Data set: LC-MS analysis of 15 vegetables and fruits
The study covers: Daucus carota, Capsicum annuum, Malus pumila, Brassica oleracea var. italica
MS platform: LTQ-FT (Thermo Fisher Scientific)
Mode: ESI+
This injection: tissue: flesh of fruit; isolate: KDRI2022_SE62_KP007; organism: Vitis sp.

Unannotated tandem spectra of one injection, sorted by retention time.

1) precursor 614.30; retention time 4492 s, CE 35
# mass/charge  Rel. Int.
263.23  48
281.33  29
325.33  48
339.28  31
396.78  32
482.84  90
513.39  33
540.42  70
553.22  36
567.44  37
591.07  69
591.92  43
595.86  91
596.65  100

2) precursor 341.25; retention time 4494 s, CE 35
# mass/charge  Rel. Int.
135.05  5
247.27  6
323.27  100

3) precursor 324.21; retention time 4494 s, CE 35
# mass/charge  Rel. Int.
268.20  100

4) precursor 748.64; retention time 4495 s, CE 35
# mass/charge  Rel. Int.
260.42  23
288.32  37
316.32  45
390.29  38
483.03  40
499.35  20
524.73  56
632.07  35
660.51  29
673.24  38
687.43  34
691.34  30
702.45  57
713.07  100

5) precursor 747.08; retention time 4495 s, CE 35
# mass/charge  Rel. Int.
307.34  41
313.11  22
458.97  22
469.43  30
583.65  22
587.53  31
627.70  26
655.31  55
657.60  23
673.25  39
701.30  26
710.72  100
716.92  24
728.41  26

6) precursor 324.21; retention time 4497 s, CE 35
# mass/charge  Rel. Int.
268.16  100

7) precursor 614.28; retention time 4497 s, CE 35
# mass/charge  Rel. Int.
231.20  40
253.23  53
348.27  41
371.22  43
383.03  48
477.81  88
480.17  52
540.23  47
553.42  48
569.77  57
595.54  100
596.26  98
597.27  59
598.75  90

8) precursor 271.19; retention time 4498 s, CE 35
# mass/charge  Rel. Int.
76.85  5
127.00  4
157.08  5
193.12  13
224.94  5
229.41  4
234.93  5
252.61  11
253.21  100

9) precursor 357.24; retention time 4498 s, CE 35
# mass/charge  Rel. Int.
315.81  6
321.19  8
339.22  100

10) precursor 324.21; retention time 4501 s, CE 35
# mass/charge  Rel. Int.
268.15  100

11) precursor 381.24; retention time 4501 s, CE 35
# mass/charge  Rel. Int.
321.25  4
323.07  6
328.28  4
329.28  4
346.28  11
363.27  100
364.35  10

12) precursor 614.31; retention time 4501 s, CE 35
# mass/charge  Rel. Int.
381.15  35
404.20  46
429.54  36
438.36  72
463.42  36
472.08  39
512.12  69
559.96  64
565.89  38
578.23  82
586.91  32
596.13  100
596.95  49
597.60  33
